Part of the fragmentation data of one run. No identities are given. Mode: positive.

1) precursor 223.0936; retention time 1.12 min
mz,intensity
149.0056,100
121.0104,17
208.0419,16
147.0665,6
180.0445,6
91.0523,5
174.9903,5

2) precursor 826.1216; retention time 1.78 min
mz,intensity
622.0303,100
188.0715,34
623.0346,18
205.0974,13
189.0732,5

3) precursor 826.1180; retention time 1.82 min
mz,intensity
622.0289,100
188.0705,37
205.0965,24
623.0353,19
189.0736,3

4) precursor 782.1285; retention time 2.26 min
mz,intensity
144.0807,100
161.1062,26
622.0308,26
145.0836,12
162.1076,4

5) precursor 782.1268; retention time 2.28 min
mz,intensity
144.0804,100
161.1076,22
622.0261,15
145.0844,9
623.0370,6
162.1094,4

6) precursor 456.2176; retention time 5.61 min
mz,intensity
144.0797,100
313.1453,84
196.0867,79
456.2157,48
314.1493,26
339.1633,24
184.0895,20
327.1589,17
197.0877,13
145.0839,11
157.0758,6
328.1592,6
300.1459,5
123.0414,5
123.0833,4
130.0609,4
186.1023,4
340.1588,4

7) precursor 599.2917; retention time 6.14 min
mz,intensity
599.2953,100
456.2195,90
457.2206,35
210.1045,21
339.1632,19
144.0809,9
482.2300,9
277.1815,7
458.2247,6
237.1082,6
267.1185,6
197.0806,6
253.1025,5
597.2902,5
159.1155,5
137.0614,5

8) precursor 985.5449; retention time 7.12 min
mz,intensity
493.2767,100
241.0310,37
372.2567,32
494.2789,29
495.2779,13
374.2725,10
373.2622,9
122.0267,8
375.2756,5
242.0329,4
151.9826,4
195.0246,3
243.0269,3

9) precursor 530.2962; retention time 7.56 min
mz,intensity
278.0505,100
232.0442,34
528.3111,31
187.0249,22
280.0682,21
270.2761,21
186.0388,19
141.0167,19
214.0367,18
159.0313,16
217.0323,12
123.0427,12
123.0812,10
279.0571,9
216.0481,9
152.0365,8
109.1039,6
158.0469,6
262.0551,6
199.0233,6
283.1149,6
357.1595,5
96.0889,5

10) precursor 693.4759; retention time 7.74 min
mz,intensity
693.4763,100
421.3087,29
422.3056,8
295.1140,4
293.1705,3
293.1354,3
130.0495,3
322.1342,3
423.3175,3
137.0566,3
363.2246,2
195.0972,2
349.1601,2
367.1775,2
381.1901,2
181.0755,2

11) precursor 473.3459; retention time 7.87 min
mz,intensity
473.3450,100
160.0612,26
202.0695,11
220.0818,10
138.0573,9
218.0649,8
454.3152,7
139.0620,6
98.0592,4

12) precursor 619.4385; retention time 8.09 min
mz,intensity
619.4388,100
540.0056,12
477.9873,4
558.0167,4
393.9703,3
455.9865,3
415.9727,2
475.9912,2
351.9622,2
287.9492,2
331.9528,1
541.0036,1
329.9582,1
347.1299,1
395.9676,1
267.9422,1
182.0397,1
290.9314,1
413.9722,1
279.1219,1
422.2293,1
520.0067,1
414.9703,1
478.9810,1
354.9419,1
165.0482,1
336.9520,1
123.0418,1

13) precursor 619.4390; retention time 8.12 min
mz,intensity
619.4396,100
540.0068,12
477.9905,4
558.0148,4
393.9700,3
475.9942,3
415.9709,2
541.0099,2
413.9762,2
331.9533,2
455.9949,1
303.1319,1
287.9529,1
617.3601,1
289.9446,1
288.9798,1
422.2328,1
269.9361,1
391.9665,1
148.0022,1
395.9672,1
495.9944,1

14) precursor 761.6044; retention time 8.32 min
mz,intensity
182.0810,100
136.0754,39
165.0545,22
434.3270,20
183.0844,11
435.3309,6
137.0783,4
388.3212,3

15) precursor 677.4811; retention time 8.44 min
mz,intensity
677.4826,100
323.1472,10
378.2999,7
325.1636,4
321.1315,4
325.1247,3
323.1809,3
137.0547,3
283.1174,3
123.0391,2
193.0838,2
321.1959,2
181.0820,2
379.3029,2
293.1347,1
219.0994,1
400.2893,1

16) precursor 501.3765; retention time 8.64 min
mz,intensity
501.3766,100
123.0412,5
311.1479,3
223.0945,3
181.0821,3
295.1581,2
137.0572,2
123.0796,2
499.3015,2

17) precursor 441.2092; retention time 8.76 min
mz,intensity
137.0576,100
209.0779,95
255.1240,62
181.0811,49
197.0803,47
159.0912,43
188.0650,42
149.1342,40
123.0438,39
193.0803,38
237.1121,38
123.0790,36
121.0642,35
295.1507,31
370.2614,30

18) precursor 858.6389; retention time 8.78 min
mz,intensity
205.0970,100
188.0704,74
457.3425,44
159.0913,33
150.0580,19
458.3460,14
411.3373,13
206.1005,11
189.0736,10
402.3040,7
160.0943,4
439.3315,4
412.3396,4
130.0644,4
354.3008,3

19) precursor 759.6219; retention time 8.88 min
mz,intensity
390.2985,100
392.3137,76
391.3019,25
393.3172,16
138.0912,5
368.3167,4
121.0644,4

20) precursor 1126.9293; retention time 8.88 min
mz,intensity
390.2982,100
392.3130,37
391.3014,22
393.3173,7

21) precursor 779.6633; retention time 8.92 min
mz,intensity
390.3365,100
138.0909,27
391.3409,25
121.0640,23
412.3171,9
392.3403,6
139.0941,5

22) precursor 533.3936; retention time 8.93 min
mz,intensity
531.3871,100
91.0535,23
533.3875,13
489.4073,11
282.2783,7
127.0856,4
173.0909,4
181.0821,4
237.1618,4
92.0574,3
531.3176,3
197.0791,3
237.1058,3

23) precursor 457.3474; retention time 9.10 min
mz,intensity
457.3496,100
123.0414,28
188.0694,28
159.0931,14
209.0791,11
255.1216,10
146.0598,9
137.0563,8
195.0984,8
189.0741,7
251.1248,7
139.0733,7
181.0831,6
211.0936,6
325.1618,6
269.1362,6
237.1101,5
179.1049,5
165.0539,5
223.0944,5
163.0731,5
153.0510,5
403.2132,5
195.0633,5
267.1172,5
109.0993,5
455.3323,5
193.0852,4

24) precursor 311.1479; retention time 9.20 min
mz,intensity
242.2456,100
123.0400,32
181.0831,27
123.0789,25
183.0609,22
309.1689,18
243.2513,17
97.0646,16
251.0940,14
275.2781,13

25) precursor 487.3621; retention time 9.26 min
mz,intensity
487.3620,100
188.0700,11
485.3812,5
137.0577,4
221.1160,3
197.0791,3
159.0903,3
181.0832,3
123.0402,3
179.1045,3
485.3409,2
484.3056,2
209.0765,2
205.0871,2

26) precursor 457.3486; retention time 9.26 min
mz,intensity
457.3487,100
188.0704,24
455.3330,15
123.0415,10
137.0555,9
159.0904,8
237.1088,7
139.0737,6
267.1194,5
197.0799,5
253.1425,4
193.0866,4
255.1083,4
146.0542,4
95.0867,4
223.0927,3
138.0673,3
195.1000,3
183.0687,3

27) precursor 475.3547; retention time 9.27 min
mz,intensity
473.3456,100
204.1016,28
221.1257,19
181.0817,9
123.0427,9
137.0572,6
205.1015,6
417.2940,6
249.1080,5
223.1010,5
184.8895,5
197.0804,4
237.1127,4

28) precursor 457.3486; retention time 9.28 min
mz,intensity
457.3499,100
123.0420,18
188.0710,15
455.3359,14
179.0672,6
97.0629,6
209.0778,5
325.1522,5
121.0635,5
123.0816,5
409.3315,5
146.0586,5
193.0862,5
225.0744,5
181.0854,4
193.0481,4
237.1107,4
439.3321,4
153.0525,4
223.0922,4
137.0967,4
197.0798,4
160.0881,4

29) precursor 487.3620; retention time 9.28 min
mz,intensity
188.0704,100
487.3606,77
159.0912,24
146.0603,22
205.0973,11
189.0756,11
170.0597,6
485.3841,5
132.0812,4
130.0648,4
160.0959,4
144.0795,4
147.0628,3
118.0664,3

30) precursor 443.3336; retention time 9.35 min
mz,intensity
443.3358,100
181.0825,5
121.0631,4
197.0776,4
295.1496,3
211.0908,3
441.3521,3
209.0788,3
137.0565,2
441.2889,2
179.1036,2
237.1483,2
237.1069,2

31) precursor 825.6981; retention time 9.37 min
mz,intensity
144.0802,100
413.3524,87
161.1062,24
414.3575,21
145.0832,15
415.3564,9
295.1561,7
181.0846,6
197.0776,6
396.3271,6
413.1897,5
162.1098,5
237.1064,5
339.1414,5
139.0776,5
253.1068,4
823.5287,4
279.1193,4
123.0413,4
365.1893,4
353.1533,3
353.1986,3
381.1793,3
195.1076,3
455.2187,3
164.0796,3
265.1448,3

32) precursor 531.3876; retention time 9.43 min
mz,intensity
531.3863,100
529.4205,11
123.0417,6
181.0822,4
195.1005,4
193.0883,3
211.0946,3
137.0566,2
121.1006,2
209.0790,2
367.1794,2
305.2086,2
123.1150,2
529.2752,2

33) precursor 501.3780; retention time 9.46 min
mz,intensity
501.3784,100
123.0418,12
124.0488,5
197.0768,5
267.1222,5
237.1072,4
195.0973,4
253.1437,4
209.0791,4
499.3926,3
153.0954,3
499.2633,3
204.1050,3
271.1512,3
163.0716,3

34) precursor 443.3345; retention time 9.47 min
mz,intensity
443.3334,100
137.0567,3
123.0397,3
237.1110,3
197.0793,3
235.1285,2
251.1227,2
221.1154,2
181.0846,2
441.2717,2
164.0803,2
235.0911,2
193.0838,2
255.1192,2

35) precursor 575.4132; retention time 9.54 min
mz,intensity
575.4132,100
573.4521,7
249.1065,5
573.3895,4
123.0412,4
181.0856,3
255.1201,3
329.1551,3
197.0766,3
209.0787,3
179.1012,2
123.1176,2
253.1382,2
237.1099,2
239.1266,2
573.3018,2
137.0553,2
319.2217,2
211.0918,2
513.4233,2
517.4323,2
269.1314,2
295.1527,2
178.0986,2
191.0691,2
291.2303,2

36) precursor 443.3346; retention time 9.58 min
mz,intensity
443.3351,100
123.0410,14
197.0798,6
237.1076,5
209.0777,4
179.0692,4
211.0902,4
121.0610,3
181.0832,3
223.0966,3
193.0856,3
311.1503,2
138.0655,2
183.0574,2
261.1398,2
99.0421,2

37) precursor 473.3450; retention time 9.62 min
mz,intensity
473.3453,100
417.3683,9
209.0779,7
123.0396,5
471.3334,5
181.0848,4
121.0618,4
197.0761,3
221.1207,3
255.1173,3
223.0971,3
95.0905,3
151.0746,2
267.1238,2
137.0584,2
139.1073,2
471.2934,2

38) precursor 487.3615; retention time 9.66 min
mz,intensity
487.3603,100
209.0797,2
197.0759,2
181.0896,2
305.1548,2
485.3470,2
267.1187,2
191.0666,1
431.3473,1
123.0437,1
153.0916,1
193.0849,1
305.1232,1

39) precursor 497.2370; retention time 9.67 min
mz,intensity
495.2985,100
123.0429,37
237.1126,24
209.0772,20
179.0677,13
169.0451,12
311.1494,11
193.0857,11
181.0811,10
251.1228,10
223.0929,9
179.1054,9
135.1147,9
369.1875,8
279.1165,8
293.1411,8
124.0471,7
125.0963,7
263.1304,7
295.1523,7
225.0844,7
177.0883,7
494.5616,7
497.2379,6
251.0898,6
252.1038,6
367.1751,6
495.5694,6

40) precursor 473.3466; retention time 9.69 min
mz,intensity
473.3434,100
123.0412,6
179.0666,6
471.3282,4
305.1577,4
265.1042,4
470.3528,4
197.0806,4
251.0935,3
181.0803,3
209.0770,3
255.1193,3
417.2909,3
179.1010,3
163.0768,3
471.2288,2

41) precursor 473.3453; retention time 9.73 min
mz,intensity
473.3447,100
123.0414,5
197.0780,5
209.0768,4
471.3459,3
471.2223,3
417.2706,3
387.3248,3
321.2200,2
389.2310,2
207.1001,2

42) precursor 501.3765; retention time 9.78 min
mz,intensity
501.3755,100
195.1007,6
179.0675,4
183.0589,4
123.0412,3
181.0823,3
209.0793,3
165.0535,3
197.0796,3
193.0847,3
179.1045,3
223.0894,3
255.1214,2
237.1063,2
369.1880,2
305.1571,2
499.3512,2
121.0639,2
221.1216,2
235.1260,2
293.1736,2
253.1357,2
251.1640,2
337.1667,2
296.1201,2
164.0809,2

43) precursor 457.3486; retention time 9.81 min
mz,intensity
457.3496,100
188.0708,12
123.0418,8
137.0563,7
197.0781,6
209.0783,5
455.3321,5
295.1548,5
193.0815,4
181.0827,4
195.0970,4
211.0937,3
381.1888,3
223.0945,3
237.1093,3
269.1353,3
267.1213,3
138.0624,3
183.0633,3
255.1194,3
455.2129,3
325.1596,2
253.1467,2
123.0792,2
163.0744,2

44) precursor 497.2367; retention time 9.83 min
mz,intensity
494.5635,100
237.1110,60
123.0404,56
235.1300,52
121.0621,48
195.0986,47
309.1693,41
181.0818,40
295.1531,38
251.0888,35
277.1407,33
495.2530,30
255.1212,28
495.5690,27
179.0721,26
281.1421,25
293.1620,25
267.1208,25
223.0901,24
177.0883,23
207.0984,23
251.1269,23
137.0574,22
193.0865,22
111.0811,21
179.1056,20
307.1506,19
253.1394,19

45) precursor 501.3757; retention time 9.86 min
mz,intensity
501.3765,100
123.0411,7
181.0841,5
499.3733,4
121.0620,4
209.0769,3
255.1217,3
238.1139,3
137.0545,2
445.3325,2
311.1445,2
197.0770,2
183.0660,2
125.0214,2
179.1034,2
253.1364,2
233.1209,2
295.1494,2
269.1335,2
283.1195,2
499.2527,2
195.0996,2
221.1138,2
193.0817,1
499.3172,1

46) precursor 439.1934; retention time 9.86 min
mz,intensity
144.0797,100
209.0799,36
195.1020,34
137.0591,28
197.0795,25
205.0844,24
123.0413,24
437.2319,24
237.1069,21
437.1762,20
251.1274,20
193.0819,20
267.1197,18
193.1190,17
379.1760,16
439.1889,16
181.0840,15
311.1508,14
295.1502,14
179.0698,14
145.0835,14
137.0975,13
309.1324,13
133.1016,11
177.1000,10
149.0583,10

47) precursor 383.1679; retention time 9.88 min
mz,intensity
123.0406,100
209.0777,69
121.0616,47
223.0975,46
237.1128,43
181.0847,40
169.0473,38
323.1486,38
381.1921,33
177.0894,32
197.0767,30
137.0563,27
86.0950,27
183.0637,24
235.0963,24
383.1693,24
325.1648,21
251.1283,21
179.0685,20
264.1320,19
139.0724,18
135.0495,18
267.1161,16

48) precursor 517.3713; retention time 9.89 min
mz,intensity
517.3710,100
515.4428,14
515.3587,6
515.3995,5
123.0406,4
237.1131,4
181.0827,4
137.0585,3
514.4133,3
515.2507,3
255.1243,3
209.0763,3
443.2306,2
251.1245,2
515.2908,2
197.0743,2
179.0703,2
347.1727,2
238.1085,2
353.1603,2

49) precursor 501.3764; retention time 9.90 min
mz,intensity
501.3761,100
123.0411,7
237.1109,5
179.0665,4
181.0817,3
179.1053,3
195.1016,3
177.0875,3
137.0567,3
255.1208,3
499.2653,2
209.0799,2
197.0847,2
269.1367,2
253.1062,2
183.0628,2
267.1220,2
221.1165,2
165.0522,2
311.1465,2
193.0849,2
307.1521,2
219.1012,2
124.0446,2
291.1241,2
369.2080,2

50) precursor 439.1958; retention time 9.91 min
mz,intensity
237.1087,100
251.1262,96
123.0416,92
295.1502,91
437.2351,78
193.0795,75
223.0957,71
221.1152,70
179.0668,65
267.1203,63
137.0587,60
139.0716,56
195.0975,55
436.4520,54
163.0735,49
379.1761,47
296.1630,44
221.0829,41
209.0766,41
253.1037,40
263.1273,39
181.0832,38
351.1729,38
137.1022,36
349.1982,36
377.1933,36
155.0389,34
323.1502,33

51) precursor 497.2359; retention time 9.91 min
mz,intensity
123.0406,100
181.0826,85
237.1099,67
137.0565,55
295.1514,54
223.0925,54
193.0854,53
495.5628,51
197.0776,45
495.2557,45
251.1286,44
239.0863,43
225.0710,42
235.1286,42
165.0891,38
209.0772,38
239.1257,35
311.1480,34
121.0636,34
497.2345,32
251.0842,31
494.5663,30
253.1045,29
208.0676,26
267.1246,26
153.0535,26
255.1189,25
409.2135,25

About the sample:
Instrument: maXis
Method: LC-MS/MS positive mode, maXis Q-ToF
Material: synthetic N-acyl amide mixture from C17:0 fatty acid
Run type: standard
Dataset: Synthetic mixtures of acyl amides
MassIVE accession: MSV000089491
